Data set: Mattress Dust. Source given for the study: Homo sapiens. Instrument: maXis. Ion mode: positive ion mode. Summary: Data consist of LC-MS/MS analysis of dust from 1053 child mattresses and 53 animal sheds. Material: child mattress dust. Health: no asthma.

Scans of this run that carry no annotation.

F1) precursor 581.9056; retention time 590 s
mz,intensity
133.086,15
144.076,9
177.111,8
178.113,5
283.263,100
284.265,26
285.274,6
311.295,5

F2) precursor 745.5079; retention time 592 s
mz,intensity
310.281,2
745.507,100

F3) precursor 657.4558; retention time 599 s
mz,intensity
657.455,100

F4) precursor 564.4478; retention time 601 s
mz,intensity
133.086,3
215.127,3
309.279,100
310.281,29
311.285,3
485.382,4

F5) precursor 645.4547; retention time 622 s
mz,intensity
642.432,7
643.473,100
645.455,42

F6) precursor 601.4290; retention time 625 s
mz,intensity
284.268,3
599.448,88
601.431,100

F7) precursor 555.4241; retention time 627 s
mz,intensity
283.262,7
284.263,3
301.161,2
553.365,10
553.867,7
555.423,100

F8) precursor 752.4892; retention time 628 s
mz,intensity
144.076,5
166.088,3
177.109,5
188.102,6
210.112,3
333.183,3
752.488,100

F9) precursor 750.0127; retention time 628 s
mz,intensity
133.085,100
144.076,59
166.090,48
177.112,70
188.100,34
210.116,58
375.204,46
377.215,42
750.005,35

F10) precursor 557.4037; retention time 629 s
mz,intensity
553.872,3
554.359,4
554.867,4
555.421,59
557.402,100

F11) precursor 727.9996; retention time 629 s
mz,intensity
133.085,89
144.076,100
166.088,63
177.112,86
178.114,37
188.104,44
377.210,68
391.191,32
419.214,38
726.462,31

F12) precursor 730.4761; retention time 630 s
mz,intensity
133.086,5
144.075,5
166.088,3
177.110,4
188.099,4
232.131,3
333.184,3
655.354,3
728.462,3
730.475,100

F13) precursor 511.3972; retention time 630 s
mz,intensity
283.263,5
284.265,3
311.297,7
511.396,100

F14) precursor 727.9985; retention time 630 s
mz,intensity
133.084,67
144.077,71
166.088,45
177.112,100
188.104,33
221.137,38
232.127,37
421.242,31

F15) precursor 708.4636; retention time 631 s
mz,intensity
133.084,5
144.075,6
166.087,3
177.116,4
188.101,2
377.215,3
441.313,2
613.344,2
706.491,2
708.463,100

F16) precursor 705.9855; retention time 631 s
mz,intensity
133.085,100
144.076,67
166.089,55
177.111,53
188.103,22
210.116,20
377.214,24
485.344,18
515.362,19
704.436,19

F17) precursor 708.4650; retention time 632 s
mz,intensity
133.089,2
144.076,7
166.093,4
177.112,8
210.116,3
254.146,2
333.188,3
377.218,3
529.371,2
708.464,100

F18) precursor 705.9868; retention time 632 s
mz,intensity
133.085,60
144.076,58
166.090,50
177.111,100
188.107,39
210.114,29
254.138,30
375.199,31
377.216,32
455.343,27

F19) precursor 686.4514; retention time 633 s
mz,intensity
133.085,4
144.076,7
166.090,3
177.113,6
188.101,3
210.116,3
377.214,3
419.222,3
421.240,3
686.451,100

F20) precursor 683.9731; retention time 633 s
mz,intensity
133.087,100
144.077,44
166.088,54
177.110,96
188.103,32
221.137,36
333.189,34
377.213,27
421.238,37
465.272,29

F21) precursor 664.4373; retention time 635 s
mz,intensity
133.085,3
144.076,4
166.090,2
177.111,4
188.102,2
333.188,2
377.207,3
419.226,2
421.240,2
664.439,100

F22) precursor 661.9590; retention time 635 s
mz,intensity
133.086,100
144.077,80
166.088,64
177.111,79
188.104,45
210.117,27
254.136,32
314.243,22
333.189,22
659.469,84

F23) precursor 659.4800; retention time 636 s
mz,intensity
133.085,16
144.076,12
166.090,11
177.112,18
210.118,6
221.139,10
227.124,6
377.214,5
421.238,7
659.471,100

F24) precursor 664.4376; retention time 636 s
mz,intensity
111.118,3
133.085,6
144.075,8
166.091,3
177.113,6
188.102,4
377.218,4
661.477,7
662.478,3
664.437,100

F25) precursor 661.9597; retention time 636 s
mz,intensity
102.068,6
133.087,9
144.077,12
166.088,9
177.114,7
188.104,10
333.188,5
377.216,5
659.470,100

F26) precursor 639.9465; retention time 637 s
mz,intensity
133.086,75
144.076,66
166.089,50
177.111,100
188.101,66
210.118,20
333.192,34
377.212,29
421.240,34
465.268,22

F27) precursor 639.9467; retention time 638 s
mz,intensity
133.086,100
144.076,61
166.089,26
177.112,51
188.101,35
210.114,21
221.143,28
255.232,17
333.193,35
377.214,22

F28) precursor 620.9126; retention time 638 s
mz,intensity
133.087,4
144.077,3
166.089,4
177.114,4
221.137,3
333.193,3
377.219,3
617.445,3
619.225,2
620.913,100

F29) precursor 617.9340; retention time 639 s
mz,intensity
133.086,18
144.076,23
166.089,6
177.111,34
188.103,7
333.188,8
377.219,9
421.238,7
422.234,6
615.444,100

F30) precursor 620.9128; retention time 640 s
mz,intensity
133.085,3
144.076,5
166.090,6
177.112,3
188.101,3
210.117,3
221.144,2
333.186,4
419.219,2
620.911,100

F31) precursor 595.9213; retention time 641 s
mz,intensity
133.086,92
144.077,36
166.089,47
177.114,100
188.102,53
210.115,30
221.138,58
333.188,37
377.216,32
421.243,31

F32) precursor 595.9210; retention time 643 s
mz,intensity
133.086,100
134.092,46
144.076,84
177.112,77
333.191,73

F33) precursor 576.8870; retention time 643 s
mz,intensity
133.085,4
144.075,6
166.089,4
177.111,5
333.181,2
377.220,3
569.324,4
574.373,4
575.384,3
576.887,100

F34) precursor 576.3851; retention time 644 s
mz,intensity
133.083,8
144.075,9
166.089,4
177.113,6
188.104,3
265.173,3
333.183,5
377.213,3
574.361,3
576.385,100

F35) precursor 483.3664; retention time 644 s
mz,intensity
481.357,5
483.366,100

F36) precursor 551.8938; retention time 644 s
mz,intensity
133.086,60
144.076,44
166.087,44
177.111,100
188.102,34
221.135,34
333.187,35
481.263,28
525.282,22

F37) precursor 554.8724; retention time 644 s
mz,intensity
133.086,8
166.092,9
177.112,11
185.148,5
283.261,5
554.875,100

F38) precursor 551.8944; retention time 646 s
mz,intensity
133.086,100
134.088,23
144.076,41
166.089,22
177.112,48
178.117,30
333.193,26
377.214,33
421.244,40

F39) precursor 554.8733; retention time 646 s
mz,intensity
144.076,7
165.053,14
177.112,9
554.871,100

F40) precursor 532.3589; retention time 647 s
mz,intensity
133.086,4
144.076,5
177.113,4
221.136,4
333.191,4
377.216,4
419.227,3
463.251,4
525.284,4
532.358,100

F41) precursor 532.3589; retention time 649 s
mz,intensity
144.077,10
166.093,7
333.193,6
525.284,5
529.380,5
530.385,6
532.358,100

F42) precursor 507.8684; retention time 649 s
mz,intensity
133.085,100
144.079,32
166.087,77
177.110,61
333.191,40
377.211,35
457.306,29
481.255,46

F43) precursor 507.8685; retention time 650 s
mz,intensity
133.085,100
144.076,86
166.089,86
177.110,84
377.208,68
419.235,60
421.246,61

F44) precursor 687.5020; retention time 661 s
mz,intensity
227.197,7
687.501,100

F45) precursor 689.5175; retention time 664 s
mz,intensity
687.498,3
689.519,100

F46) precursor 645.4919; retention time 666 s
mz,intensity
643.475,28
645.491,100

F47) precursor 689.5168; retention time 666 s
mz,intensity
688.512,5
689.517,100

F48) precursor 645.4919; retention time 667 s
mz,intensity
643.473,14
645.491,100

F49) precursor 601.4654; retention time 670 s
mz,intensity
599.449,100
601.466,68

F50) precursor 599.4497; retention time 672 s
mz,intensity
599.447,100

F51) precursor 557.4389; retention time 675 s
mz,intensity
555.423,100
557.436,47

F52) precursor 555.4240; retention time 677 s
mz,intensity
185.150,2
228.204,2
555.424,100

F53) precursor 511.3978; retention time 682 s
mz,intensity
511.394,100

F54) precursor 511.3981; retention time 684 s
mz,intensity
175.015,7
185.156,5
511.395,100

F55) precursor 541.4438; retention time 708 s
mz,intensity
538.604,6
539.378,5
539.435,8
541.444,100

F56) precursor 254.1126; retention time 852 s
mz,intensity
133.088,8
134.098,24
146.097,25
158.099,11
159.104,9
160.113,17
176.144,100
177.146,19
252.117,36
254.113,32
